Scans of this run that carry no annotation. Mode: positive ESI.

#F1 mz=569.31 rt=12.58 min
```
92.0386 ... 9
107.9666 ... 38
363.1754 ... 4
399.1948 ... 12
413.1925 ... 15
422.1987 ... 5
423.7052 ... 5
438.7129 ... 5
480.7249 ... 7
494.8188 ... 7
552.2548 ... 18
552.7558 ... 17
553.2589 ... 16
569.3159 ... 100
```

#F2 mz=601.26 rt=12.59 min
```
86.0966 ... 6
92.0382 ... 10
107.9667 ... 65
179.8273 ... 5
290.9333 ... 10
294.7941 ... 6
308.9438 ... 10
387.9911 ... 6
452.8200 ... 8
471.8190 ... 8
601.2604 ... 100
```

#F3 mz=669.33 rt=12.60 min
```
67.9242 ... 5
92.0396 ... 18
107.9666 ... 12
214.9699 ... 6
218.1962 ... 6
290.1601 ... 6
290.9677 ... 6
361.7024 ... 6
381.4406 ... 6
492.8413 ... 6
511.8095 ... 13
669.3258 ... 100
```

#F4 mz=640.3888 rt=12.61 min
```
84.0809 ... 27
107.9668 ... 15
156.1014 ... 20
199.1073 ... 19
267.1692 ... 100
268.1728 ... 16
313.2721 ... 27
350.8906 ... 10
354.2013 ... 19
380.2526 ... 25
398.2630 ... 67
399.2646 ... 14
485.2955 ... 12
601.2574 ... 10
```

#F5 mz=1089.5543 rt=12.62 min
```
195.0726 ... 5
367.7884 ... 6
513.2637 ... 6
527.2814 ... 29
585.2610 ... 27
643.2621 ... 6
1089.5583 ... 100
```

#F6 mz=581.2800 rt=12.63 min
```
86.0967 ... 3
107.9669 ... 13
178.9519 ... 3
197.2484 ... 2
282.9028 ... 4
353.2649 ... 30
354.2682 ... 11
378.8900 ... 3
466.8178 ... 22
475.2112 ... 31
476.2191 ... 4
484.8313 ... 3
506.8209 ... 3
581.2755 ... 100
```

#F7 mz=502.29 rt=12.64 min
```
90.9772 ... 8
107.9667 ... 45
214.9176 ... 9
220.9330 ... 12
232.9270 ... 59
250.9376 ... 50
255.9428 ... 16
267.9280 ... 9
282.9047 ... 9
350.8907 ... 26
416.8394 ... 10
441.2349 ... 17
459.2462 ... 100
460.2506 ... 27
```

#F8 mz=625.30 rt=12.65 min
```
107.9668 ... 11
299.2579 ... 3
350.8935 ... 3
367.8804 ... 2
380.8903 ... 2
412.8609 ... 2
465.6812 ... 4
466.1782 ... 3
466.8207 ... 3
505.7927 ... 6
551.7922 ... 2
562.7733 ... 2
572.2361 ... 2
625.3015 ... 100
```

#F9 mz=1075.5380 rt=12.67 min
```
92.0463 ... 10
513.2679 ... 36
539.0194 ... 5
585.2613 ... 30
1075.5400 ... 100
```

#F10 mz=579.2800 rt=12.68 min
```
107.9667 ... 35
149.0203 ... 5
230.9939 ... 6
249.0026 ... 6
249.9312 ... 4
282.9037 ... 5
288.9212 ... 17
353.2652 ... 100
354.2680 ... 22
356.1405 ... 5
421.8391 ... 8
475.2118 ... 26
488.8145 ... 6
506.8157 ... 8
```

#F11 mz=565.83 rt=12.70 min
```
90.9767 ... 7
107.9668 ... 31
196.1177 ... 7
213.0720 ... 10
220.9327 ... 10
282.9027 ... 10
300.9150 ... 7
350.8911 ... 9
404.8507 ... 7
457.2049 ... 9
471.8180 ... 8
475.2115 ... 100
476.2155 ... 28
518.2505 ... 7
```

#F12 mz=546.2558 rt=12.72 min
```
107.9667 ... 27
308.1954 ... 27
393.1948 ... 8
407.1926 ... 13
407.6902 ... 10
454.8265 ... 20
472.8346 ... 9
474.7258 ... 17
475.2256 ... 10
491.2845 ... 9
497.7301 ... 21
498.2313 ... 9
537.7466 ... 10
546.2559 ... 100
```

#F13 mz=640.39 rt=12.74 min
```
84.0812 ... 10
107.9667 ... 39
156.1012 ... 12
199.1075 ... 11
267.1689 ... 83
313.2725 ... 86
314.2757 ... 28
350.8895 ... 13
380.2523 ... 30
398.2623 ... 100
399.2649 ... 30
485.2929 ... 13
597.2455 ... 12
601.2607 ... 39
```

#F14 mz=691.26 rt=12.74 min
```
55.0376 ... 4
73.0291 ... 5
107.9668 ... 37
131.9049 ... 5
350.8932 ... 6
390.3699 ... 6
691.2571 ... 100
```

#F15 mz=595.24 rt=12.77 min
```
91.0573 ... 9
102.8665 ... 7
107.9666 ... 100
162.8580 ... 6
182.8468 ... 7
195.9052 ... 6
288.9211 ... 16
299.0602 ... 8
300.9177 ... 7
355.0686 ... 9
419.8372 ... 8
509.8227 ... 8
595.2419 ... 49
```

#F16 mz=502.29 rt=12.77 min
```
90.9768 ... 8
107.9668 ... 34
220.9336 ... 8
232.9272 ... 51
250.9375 ... 36
255.9442 ... 10
339.2868 ... 12
350.8915 ... 21
388.8437 ... 7
416.8376 ... 7
441.2348 ... 24
459.2461 ... 100
460.2497 ... 29
502.2837 ... 9
```

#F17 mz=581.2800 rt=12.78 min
```
86.0966 ... 3
107.9668 ... 13
282.9030 ... 4
353.2646 ... 38
354.2673 ... 12
421.8426 ... 3
452.8237 ... 3
466.8207 ... 19
475.2110 ... 33
476.2132 ... 9
484.8271 ... 4
488.8086 ... 3
492.8183 ... 3
581.2751 ... 100
```

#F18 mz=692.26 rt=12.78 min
```
65.9366 ... 4
89.1165 ... 4
92.0379 ... 7
107.9671 ... 26
252.2474 ... 4
302.1547 ... 4
315.7148 ... 4
350.8918 ... 5
411.9822 ... 5
659.2324 ... 6
660.2350 ... 18
661.2410 ... 9
673.2530 ... 6
692.2589 ... 100
```

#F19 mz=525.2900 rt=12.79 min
```
90.9771 ... 4
102.0916 ... 5
107.9667 ... 30
157.0833 ... 6
220.9342 ... 11
288.9209 ... 16
305.9103 ... 3
353.3029 ... 21
392.8585 ... 4
416.8520 ... 5
463.2198 ... 20
464.2228 ... 4
523.2673 ... 3
525.2858 ... 100
```

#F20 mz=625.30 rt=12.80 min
```
92.0394 ... 4
107.9667 ... 13
282.9048 ... 2
299.2565 ... 3
344.3156 ... 6
350.8919 ... 3
412.8592 ... 3
466.8197 ... 2
474.8312 ... 2
520.4151 ... 3
536.7738 ... 2
551.7933 ... 3
562.7673 ... 2
625.3014 ... 100
```

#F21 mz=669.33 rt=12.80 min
```
59.0137 ... 5
66.0724 ... 5
107.9668 ... 14
238.8966 ... 7
243.7932 ... 6
286.0388 ... 7
300.2880 ... 11
344.3134 ... 20
443.9907 ... 6
452.8265 ... 8
511.8106 ... 10
549.1884 ... 7
601.2593 ... 8
669.3262 ... 100
```

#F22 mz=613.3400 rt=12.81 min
```
91.0575 ... 8
92.0461 ... 19
96.0490 ... 5
99.9973 ... 5
107.9668 ... 100
317.9048 ... 9
356.0674 ... 11
357.0668 ... 5
494.8155 ... 8
613.3356 ... 84
```

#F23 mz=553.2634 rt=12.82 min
```
107.9669 ... 36
288.9218 ... 38
350.8918 ... 49
414.1995 ... 14
416.8435 ... 20
418.8773 ... 18
423.2062 ... 14
426.8286 ... 32
444.8379 ... 78
462.8063 ... 15
466.8244 ... 18
481.7330 ... 14
504.7357 ... 20
553.2665 ... 100
```

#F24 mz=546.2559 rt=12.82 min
```
107.9667 ... 54
195.0016 ... 23
299.8927 ... 20
308.1946 ... 23
317.9044 ... 22
334.8922 ... 17
388.8420 ... 18
407.1949 ... 18
416.8379 ... 22
454.8260 ... 56
472.8339 ... 19
474.7249 ... 20
497.7276 ... 19
546.2559 ... 100
```

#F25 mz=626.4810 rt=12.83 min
```
94.0413 ... 2
107.9670 ... 4
110.0978 ... 2
240.7425 ... 2
242.9246 ... 2
256.2634 ... 17
273.8046 ... 2
300.2881 ... 15
301.2903 ... 3
344.3141 ... 3
352.7800 ... 2
608.4671 ... 10
626.4805 ... 100
```

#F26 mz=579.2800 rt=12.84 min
```
107.9666 ... 16
230.9927 ... 4
288.9210 ... 12
341.0492 ... 6
353.2647 ... 100
354.2665 ... 20
367.8812 ... 7
421.8379 ... 6
449.8347 ... 6
475.2123 ... 16
486.7961 ... 7
488.8081 ... 8
506.8143 ... 9
579.2796 ... 10
```

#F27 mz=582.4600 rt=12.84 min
```
107.9669 ... 5
256.2626 ... 11
300.2888 ... 9
301.2909 ... 2
344.3146 ... 2
353.2634 ... 2
457.2067 ... 2
466.8193 ... 6
475.2108 ... 15
476.2144 ... 5
492.8141 ... 2
564.4439 ... 8
565.4447 ... 2
582.4548 ... 100
```

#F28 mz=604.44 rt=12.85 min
```
73.0290 ... 2
107.9671 ... 12
334.8920 ... 2
350.8911 ... 3
404.8488 ... 2
448.1974 ... 2
488.8015 ... 2
542.1786 ... 3
559.8233 ... 2
574.6474 ... 2
604.4371 ... 100
```

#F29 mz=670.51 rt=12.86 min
```
107.9667 ... 14
109.8864 ... 3
121.1489 ... 3
197.1209 ... 4
207.8829 ... 3
388.3396 ... 7
511.8113 ... 12
520.4167 ... 5
670.5074 ... 100
```

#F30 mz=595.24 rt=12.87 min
```
91.0580 ... 6
107.9668 ... 100
206.0621 ... 6
237.2863 ... 5
272.9846 ... 6
282.9032 ... 9
285.0087 ... 7
288.9204 ... 26
355.0682 ... 9
384.8713 ... 7
429.8528 ... 7
490.8080 ... 7
595.2424 ... 47
```

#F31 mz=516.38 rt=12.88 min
```
102.0912 ... 2
107.9668 ... 40
353.1252 ... 4
356.9102 ... 2
402.8466 ... 3
428.8397 ... 8
429.8373 ... 4
430.8341 ... 1
446.8495 ... 5
447.8502 ... 1
451.8539 ... 1
475.2113 ... 14
476.2148 ... 3
516.3851 ... 100
```

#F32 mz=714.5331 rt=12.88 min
```
85.0954 ... 4
107.9665 ... 16
131.1339 ... 4
154.0973 ... 5
159.1461 ... 4
288.9229 ... 4
324.1171 ... 4
388.3396 ... 14
432.3676 ... 4
476.3912 ... 5
478.2020 ... 4
541.9835 ... 5
586.7618 ... 4
714.5335 ... 100
```

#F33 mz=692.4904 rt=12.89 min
```
64.9402 ... 2
107.9668 ... 11
185.9244 ... 2
350.8925 ... 3
368.8008 ... 2
692.4888 ... 100
```

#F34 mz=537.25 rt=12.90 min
```
107.9667 ... 27
167.0546 ... 12
256.2624 ... 10
282.9038 ... 15
284.9170 ... 6
299.0607 ... 21
300.0609 ... 9
300.2877 ... 8
300.9138 ... 11
302.9283 ... 8
388.3398 ... 7
415.0354 ... 6
421.8387 ... 8
537.2492 ... 100
```

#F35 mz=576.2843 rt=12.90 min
```
288.9204 ... 5
416.2164 ... 10
430.2134 ... 14
430.7161 ... 5
497.7476 ... 12
498.2502 ... 7
506.8161 ... 4
552.2729 ... 5
561.2792 ... 11
561.7809 ... 9
567.2800 ... 17
567.7802 ... 9
568.2821 ... 4
576.2842 ... 100
```

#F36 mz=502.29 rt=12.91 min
```
90.9769 ... 7
107.9668 ... 29
120.9658 ... 6
220.9333 ... 8
232.9273 ... 36
250.9373 ... 29
255.9431 ... 10
282.9037 ... 6
339.2866 ... 7
350.8917 ... 17
441.2350 ... 16
459.2462 ... 100
460.2510 ... 27
502.2898 ... 8
```

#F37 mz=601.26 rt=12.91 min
```
63.0188 ... 3
92.0461 ... 7
107.9667 ... 45
290.9353 ... 4
306.7543 ... 4
308.9435 ... 6
378.8899 ... 4
452.8194 ... 6
471.8174 ... 6
472.6896 ... 18
473.1869 ... 7
542.1768 ... 5
601.2609 ... 100
```

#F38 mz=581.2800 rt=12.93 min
```
92.0471 ... 4
107.9672 ... 13
282.9050 ... 6
353.2650 ... 47
354.2669 ... 18
388.3403 ... 12
407.2135 ... 3
421.8393 ... 4
432.3676 ... 5
466.8190 ... 18
475.2126 ... 40
476.2145 ... 5
560.2709 ... 10
581.2749 ... 100
```

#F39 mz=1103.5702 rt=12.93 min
```
279.1415 ... 3
307.1369 ... 5
325.1461 ... 4
336.2258 ... 3
358.2088 ... 10
386.2033 ... 3
442.2050 ... 7
488.2092 ... 14
515.3184 ... 3
541.2977 ... 100
542.3006 ... 24
568.2379 ... 3
585.2619 ... 42
586.2643 ... 13
```

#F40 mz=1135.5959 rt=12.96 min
```
92.0389 ... 5
279.1421 ... 9
289.1504 ... 4
293.1454 ... 3
307.1364 ... 15
412.1429 ... 3
442.2033 ... 17
529.2968 ... 12
541.2952 ... 3
559.3072 ... 68
560.3128 ... 22
582.2496 ... 3
599.2767 ... 100
600.2795 ... 34
```

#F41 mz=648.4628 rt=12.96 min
```
107.9668 ... 41
473.6953 ... 12
474.1967 ... 7
488.8025 ... 7
580.2501 ... 27
580.7507 ... 9
648.4614 ... 100
```

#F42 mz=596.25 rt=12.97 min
```
90.9769 ... 11
107.9667 ... 100
282.9049 ... 9
288.9202 ... 13
318.6585 ... 8
362.8834 ... 8
367.2824 ... 7
420.1126 ... 25
464.8110 ... 11
472.6862 ... 8
515.3192 ... 10
541.2973 ... 52
542.2982 ... 13
563.2769 ... 15
```

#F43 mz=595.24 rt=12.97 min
```
92.0463 ... 16
107.9668 ... 100
130.1618 ... 9
184.0733 ... 10
220.9328 ... 12
267.1756 ... 10
282.9048 ... 13
288.9203 ... 38
305.9131 ... 10
355.0677 ... 10
421.9620 ... 8
475.2101 ... 10
541.2955 ... 17
595.2424 ... 67
```

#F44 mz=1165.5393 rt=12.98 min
```
295.1071 ... 10
313.1141 ... 13
335.0898 ... 28
339.0973 ... 13
414.0944 ... 31
432.1054 ... 33
455.1227 ... 11
531.2827 ... 39
532.2858 ... 13
584.2004 ... 27
601.2269 ... 100
602.2290 ... 22
610.1791 ... 13
627.2058 ... 18
```

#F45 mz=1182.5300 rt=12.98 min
```
92.0468 ... 5
313.1161 ... 10
335.0897 ... 25
339.0959 ... 13
414.0959 ... 31
432.1047 ... 32
455.1212 ... 12
531.2833 ... 40
532.2864 ... 11
584.2036 ... 17
601.2263 ... 100
602.2300 ... 27
610.1785 ... 12
627.2015 ... 17
```

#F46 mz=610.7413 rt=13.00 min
```
107.9669 ... 21
239.0938 ... 11
299.0603 ... 10
355.0681 ... 37
356.0699 ... 15
414.0949 ... 10
472.6892 ... 100
473.1906 ... 71
473.6929 ... 14
531.2858 ... 15
560.2740 ... 15
560.7725 ... 10
579.2456 ... 48
579.7460 ... 32
```

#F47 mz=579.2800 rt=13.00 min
```
92.0387 ... 7
107.9669 ... 21
249.0032 ... 5
336.2260 ... 9
353.2646 ... 100
354.2697 ... 21
421.8413 ... 9
475.2098 ... 20
488.7413 ... 12
511.7443 ... 11
551.7664 ... 4
560.2726 ... 43
560.7708 ... 14
577.2854 ... 9
```

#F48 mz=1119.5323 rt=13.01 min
```
313.1175 ... 9
317.0451 ... 8
335.0898 ... 43
339.0970 ... 25
414.0972 ... 39
419.1936 ... 11
432.1057 ... 42
433.1076 ... 13
455.1197 ... 13
531.2841 ... 39
584.1995 ... 23
601.2283 ... 100
602.2293 ... 23
627.2068 ... 7
```

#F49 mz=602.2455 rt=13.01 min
```
107.9667 ... 12
414.0946 ... 9
432.1055 ... 12
471.8165 ... 6
472.6894 ... 100
473.1904 ... 51
473.6913 ... 18
485.6810 ... 5
488.8033 ... 6
531.2849 ... 14
542.1765 ... 12
579.2449 ... 33
579.7450 ... 19
580.2457 ... 9
```

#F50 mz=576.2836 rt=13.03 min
```
288.9204 ... 13
313.2736 ... 10
416.2138 ... 7
416.7200 ... 7
430.2146 ... 13
497.7477 ... 10
498.2488 ... 6
506.8163 ... 14
507.8162 ... 7
561.2799 ... 14
561.7790 ... 9
567.2786 ... 13
567.7787 ... 9
576.2844 ... 100
```

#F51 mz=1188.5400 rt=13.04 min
```
358.2104 ... 6
436.0774 ... 23
454.0867 ... 24
477.1047 ... 8
511.5305 ... 5
515.3187 ... 30
516.3211 ... 8
531.2837 ... 26
532.2896 ... 6
541.2985 ... 100
542.3032 ... 32
553.2632 ... 10
585.2619 ... 52
1009.5215 ... 5
```

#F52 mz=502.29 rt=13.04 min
```
102.0914 ... 29
107.9668 ... 33
120.9658 ... 8
123.1162 ... 8
232.9271 ... 34
250.9376 ... 26
255.9431 ... 10
339.2870 ... 13
340.3207 ... 25
350.8911 ... 15
441.2354 ... 18
459.2460 ... 100
460.2503 ... 28
502.2910 ... 9
```

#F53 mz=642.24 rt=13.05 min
```
92.0393 ... 11
107.9667 ... 12
432.1074 ... 9
472.6888 ... 100
473.1911 ... 52
473.6908 ... 20
528.7912 ... 8
531.2850 ... 11
579.2445 ... 76
579.7446 ... 58
580.2480 ... 21
580.7564 ... 8
601.2610 ... 49
602.2681 ... 15
```

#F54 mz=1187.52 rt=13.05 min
```
107.9670 ... 7
110.0606 ... 6
177.9390 ... 5
436.0771 ... 29
454.0874 ... 28
515.3187 ... 36
516.3252 ... 7
531.2827 ... 30
541.2993 ... 100
553.2684 ... 13
585.2618 ... 62
```

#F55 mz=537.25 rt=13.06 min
```
90.9768 ... 3
107.9668 ... 24
167.0548 ... 9
282.9049 ... 19
284.9161 ... 3
299.0599 ... 25
300.0615 ... 7
300.9153 ... 12
301.0614 ... 7
302.9287 ... 7
415.0353 ... 4
421.8387 ... 7
449.1971 ... 3
537.2495 ... 100
```

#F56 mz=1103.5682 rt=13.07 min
```
279.1414 ... 4
307.1355 ... 5
325.1464 ... 4
336.2266 ... 3
358.2090 ... 11
386.2027 ... 3
442.2043 ... 7
488.2090 ... 12
489.2128 ... 3
515.3181 ... 4
541.2975 ... 100
542.3008 ... 25
585.2619 ... 44
586.2648 ... 12
```

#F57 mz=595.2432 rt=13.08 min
```
90.9764 ... 7
91.0577 ... 9
107.9668 ... 100
229.8143 ... 8
282.9042 ... 9
282.9773 ... 9
288.9206 ... 35
440.2482 ... 7
462.8100 ... 9
464.8148 ... 9
485.2940 ... 7
493.2289 ... 8
541.2904 ... 13
595.2442 ... 88
```

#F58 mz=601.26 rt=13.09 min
```
107.9668 ... 34
290.9327 ... 4
308.9419 ... 4
404.8470 ... 4
414.0950 ... 5
432.1069 ... 5
471.8148 ... 6
472.6898 ... 47
473.1896 ... 14
528.7994 ... 4
531.2823 ... 9
542.1730 ... 5
579.2505 ... 3
601.2604 ... 100
```

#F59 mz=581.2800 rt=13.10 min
```
92.0395 ... 8
107.9668 ... 11
282.9055 ... 3
353.2647 ... 49
354.2682 ... 19
355.2703 ... 3
457.2013 ... 4
466.8170 ... 14
475.2108 ... 45
476.2151 ... 5
488.7408 ... 4
560.2724 ... 11
560.7700 ... 9
581.2745 ... 100
```

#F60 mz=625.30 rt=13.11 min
```
107.9667 ... 19
124.8711 ... 3
167.2135 ... 3
218.1874 ... 3
282.9018 ... 5
299.2578 ... 4
383.0462 ... 3
421.2065 ... 3
472.6925 ... 6
625.3016 ... 100
```

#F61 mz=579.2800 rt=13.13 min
```
73.0287 ... 3
107.9666 ... 16
230.9922 ... 4
249.0025 ... 10
282.9037 ... 4
288.9208 ... 4
341.0470 ... 3
353.2646 ... 100
354.2686 ... 20
367.8807 ... 3
421.8399 ... 9
457.2007 ... 3
475.2116 ... 19
560.2665 ... 4
```

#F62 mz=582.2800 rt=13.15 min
```
92.0387 ... 11
107.9670 ... 11
282.9049 ... 7
353.2652 ... 11
354.2691 ... 23
404.8468 ... 6
421.8431 ... 9
457.1997 ... 6
466.8193 ... 29
475.2106 ... 78
476.2141 ... 19
492.8218 ... 8
560.2772 ... 8
582.2824 ... 100
```

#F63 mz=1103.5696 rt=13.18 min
```
92.0466 ... 4
307.1362 ... 2
325.1472 ... 2
358.2092 ... 10
386.2076 ... 2
442.2030 ... 7
488.2084 ... 10
515.3182 ... 3
538.5433 ... 2
541.2979 ... 100
542.3011 ... 27
585.2618 ... 44
586.2626 ... 10
1089.6017 ... 2
```

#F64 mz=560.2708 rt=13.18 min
```
107.9668 ... 12
336.2264 ... 23
364.2218 ... 10
407.2114 ... 8
421.2069 ... 13
421.7072 ... 10
430.2132 ... 9
488.7423 ... 29
489.2439 ... 15
511.7452 ... 27
512.2479 ... 15
519.3156 ... 11
551.7645 ... 8
560.2714 ... 100
```

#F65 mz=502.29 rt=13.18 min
```
102.0914 ... 11
107.9668 ... 30
164.0079 ... 7
220.9334 ... 6
232.9271 ... 37
250.9373 ... 26
255.9432 ... 9
339.2872 ... 9
340.3214 ... 7
350.8911 ... 14
441.2355 ... 19
459.2460 ... 100
460.2499 ... 23
502.2860 ... 8
```

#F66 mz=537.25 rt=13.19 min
```
107.9668 ... 19
167.0548 ... 9
282.9031 ... 15
284.9195 ... 3
299.0597 ... 22
300.0607 ... 8
300.9149 ... 10
301.0571 ... 3
302.9278 ... 5
323.9287 ... 3
362.8837 ... 3
367.8817 ... 2
421.8388 ... 8
537.2492 ... 100
```

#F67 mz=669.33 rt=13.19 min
```
53.0534 ... 5
92.0465 ... 12
107.9667 ... 28
119.0419 ... 6
399.4664 ... 6
441.0566 ... 6
511.8077 ... 11
573.2422 ... 6
601.2585 ... 12
669.3251 ... 100
```

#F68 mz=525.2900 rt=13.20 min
```
90.9773 ... 3
107.9667 ... 37
157.0832 ... 3
167.9798 ... 10
220.9352 ... 12
232.9270 ... 3
288.9196 ... 16
305.9122 ... 4
353.3008 ... 20
392.8568 ... 4
416.8470 ... 4
463.2195 ... 27
464.2221 ... 9
525.2859 ... 100
```

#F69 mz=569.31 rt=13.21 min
```
107.9668 ... 31
282.9039 ... 3
317.9052 ... 3
368.8773 ... 2
438.8284 ... 3
460.8125 ... 3
464.8190 ... 4
476.8136 ... 4
483.8153 ... 5
494.8169 ... 15
501.8266 ... 3
506.8113 ... 3
567.2830 ... 3
569.3123 ... 100
```

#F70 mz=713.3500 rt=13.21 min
```
107.9669 ... 16
288.9205 ... 5
431.5246 ... 3
460.6617 ... 3
474.8285 ... 3
513.2106 ... 19
603.7493 ... 4
619.1726 ... 3
713.3557 ... 100
```

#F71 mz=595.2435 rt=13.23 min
```
90.9773 ... 7
91.0579 ... 12
92.0462 ... 18
107.9668 ... 100
188.8851 ... 6
220.9337 ... 7
282.9059 ... 7
288.9202 ... 30
355.0714 ... 8
419.8397 ... 8
462.8099 ... 7
566.3459 ... 8
581.9175 ... 7
595.2433 ... 73
```

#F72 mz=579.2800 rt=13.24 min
```
85.1016 ... 2
107.9666 ... 15
149.0206 ... 2
220.7436 ... 2
220.9337 ... 4
230.9934 ... 6
249.0032 ... 3
288.9222 ... 7
341.0497 ... 3
353.2644 ... 100
354.2681 ... 25
421.8429 ... 3
475.2108 ... 10
506.8122 ... 2
```

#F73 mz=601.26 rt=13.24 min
```
52.0818 ... 2
78.8807 ... 2
92.0388 ... 4
107.9668 ... 29
133.8323 ... 2
290.9335 ... 3
342.2793 ... 2
452.8243 ... 2
471.8195 ... 2
474.8218 ... 2
542.1761 ... 5
583.1712 ... 3
601.2601 ... 100
```

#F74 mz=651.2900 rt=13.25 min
```
92.0462 ... 4
107.9668 ... 12
155.0096 ... 11
173.0203 ... 3
212.2106 ... 2
229.0471 ... 3
247.0554 ... 2
273.7919 ... 2
325.2720 ... 100
326.2769 ... 22
333.1221 ... 2
350.8896 ... 2
482.8603 ... 2
621.5712 ... 3
```

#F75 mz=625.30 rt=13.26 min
```
107.9666 ... 10
239.2717 ... 1
282.9047 ... 3
299.2572 ... 6
300.9178 ... 1
350.8915 ... 2
362.1937 ... 1
412.8597 ... 3
430.8651 ... 2
466.8193 ... 1
491.7951 ... 2
505.7888 ... 3
625.3019 ... 100
```

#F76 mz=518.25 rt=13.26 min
```
102.0914 ... 13
107.9668 ... 100
167.0544 ... 6
249.9168 ... 9
267.9277 ... 41
285.9386 ... 11
290.9428 ... 9
299.0599 ... 15
368.3515 ... 9
374.8469 ... 6
392.8581 ... 4
404.8490 ... 8
404.9665 ... 7
475.2128 ... 14
```

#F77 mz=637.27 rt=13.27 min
```
107.9672 ... 1
282.9790 ... 5
300.9897 ... 2
311.2568 ... 10
312.2606 ... 2
313.2736 ... 5
369.2300 ... 3
386.8868 ... 4
404.8942 ... 2
535.2255 ... 1
595.2437 ... 100
596.2463 ... 37
597.2443 ... 12
613.2585 ... 2
```

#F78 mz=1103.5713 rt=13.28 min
```
79.9211 ... 6
85.0707 ... 6
135.1760 ... 5
358.2060 ... 6
376.3640 ... 6
541.2970 ... 100
542.2997 ... 21
566.6093 ... 7
585.2609 ... 40
586.2612 ... 8
608.2617 ... 7
```

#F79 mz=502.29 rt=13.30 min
```
107.9668 ... 30
120.9659 ... 7
232.9268 ... 35
250.9375 ... 22
255.9430 ... 6
273.9536 ... 6
339.2892 ... 7
340.3202 ... 6
350.8910 ... 13
441.2370 ... 17
442.2403 ... 7
459.2461 ... 100
460.2502 ... 28
502.2862 ... 6
```

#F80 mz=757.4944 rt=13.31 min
```
72.0812 ... 4
86.0968 ... 11
92.0395 ... 8
107.9669 ... 7
195.0022 ... 100
370.0071 ... 3
563.5015 ... 13
704.2363 ... 4
```

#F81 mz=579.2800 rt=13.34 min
```
92.0466 ... 7
107.9668 ... 13
149.0202 ... 3
230.9924 ... 7
249.0022 ... 8
288.9204 ... 6
341.0508 ... 3
353.2648 ... 100
354.2672 ... 25
367.8799 ... 2
475.2119 ... 16
506.8164 ... 2
571.5251 ... 2
579.2783 ... 2
```

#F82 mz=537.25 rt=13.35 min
```
90.9769 ... 2
107.9669 ... 17
167.0548 ... 8
282.9037 ... 15
298.9114 ... 5
299.0603 ... 23
300.0616 ... 8
300.9145 ... 6
302.9284 ... 3
382.8679 ... 3
421.8408 ... 10
446.8619 ... 2
466.8148 ... 2
537.2502 ... 100
```

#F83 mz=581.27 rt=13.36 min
```
92.0475 ... 8
107.9667 ... 12
120.0807 ... 8
282.9029 ... 3
353.2650 ... 62
354.2677 ... 25
355.2693 ... 4
378.8910 ... 5
421.8377 ... 5
457.2015 ... 3
466.8207 ... 12
475.2114 ... 39
476.2154 ... 9
581.2758 ... 100
```

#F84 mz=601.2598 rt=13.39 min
```
92.0388 ... 3
107.9668 ... 19
290.9337 ... 3
308.9432 ... 3
342.8701 ... 2
360.8821 ... 11
378.8921 ... 7
395.8823 ... 2
452.8243 ... 2
471.8150 ... 3
485.8069 ... 2
497.8112 ... 2
542.1772 ... 4
601.2601 ... 100
```

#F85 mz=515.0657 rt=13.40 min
```
232.9402 ... 9
294.9373 ... 10
338.8988 ... 45
356.9092 ... 100
361.9141 ... 9
379.9249 ... 20
389.0537 ... 27
407.0638 ... 47
412.0703 ... 11
428.8377 ... 13
430.0806 ... 9
451.0234 ... 14
469.0341 ... 32
475.2098 ... 18
```

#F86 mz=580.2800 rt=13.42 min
```
107.9668 ... 15
230.9928 ... 3
249.0034 ... 4
298.9105 ... 7
343.8948 ... 3
353.2647 ... 100
354.2692 ... 21
355.2688 ... 3
377.0601 ... 14
456.0200 ... 11
466.8209 ... 7
474.0314 ... 10
475.2114 ... 25
539.2173 ... 3
```

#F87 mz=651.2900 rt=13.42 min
```
88.9452 ... 2
89.0597 ... 2
92.0462 ... 5
98.9842 ... 3
105.1429 ... 2
107.9665 ... 8
155.0097 ... 13
229.0453 ... 3
273.2344 ... 2
325.2720 ... 100
326.2749 ... 20
428.8687 ... 2
```

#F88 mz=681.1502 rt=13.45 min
```
107.9669 ... 29
232.9386 ... 25
250.9495 ... 17
355.0778 ... 40
368.9215 ... 100
389.0536 ... 17
394.9013 ... 38
407.0632 ... 22
412.9109 ... 85
438.8895 ... 57
456.8995 ... 71
525.0389 ... 23
551.0149 ... 21
569.0264 ... 72
```

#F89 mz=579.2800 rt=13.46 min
```
107.9672 ... 8
115.0366 ... 2
230.9933 ... 5
249.0037 ... 7
288.9198 ... 3
341.0496 ... 6
353.2645 ... 100
354.2680 ... 21
377.0594 ... 10
383.1042 ... 3
475.2113 ... 8
539.1483 ... 7
539.2209 ... 3
579.2797 ... 3
```

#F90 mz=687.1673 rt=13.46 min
```
107.9668 ... 3
198.9639 ... 2
242.9534 ... 18
355.0781 ... 100
356.0815 ... 15
357.0768 ... 1
440.8614 ... 3
595.2425 ... 1
601.2605 ... 2
```

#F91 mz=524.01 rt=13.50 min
```
107.9670 ... 14
191.0581 ... 23
245.0686 ... 13
298.9105 ... 21
327.0406 ... 37
353.3047 ... 17
371.0304 ... 18
377.0602 ... 52
401.1827 ... 66
402.1872 ... 12
439.0307 ... 19
463.2174 ... 14
483.1552 ... 100
484.1583 ... 24
```

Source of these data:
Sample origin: Nostoc punctiforme
Acquired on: Q Exactive
Preparation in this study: Colonies and surrounding agar extracted; analysed by UPLC-MS on a Q Exactive.
Genotype: pks2 knockout
Extract: colony and surrounding agar
Strain: ATCC 29133 (PCC 73102)
Dataset: Nostoc punctiforme ATCC 29133
Accession: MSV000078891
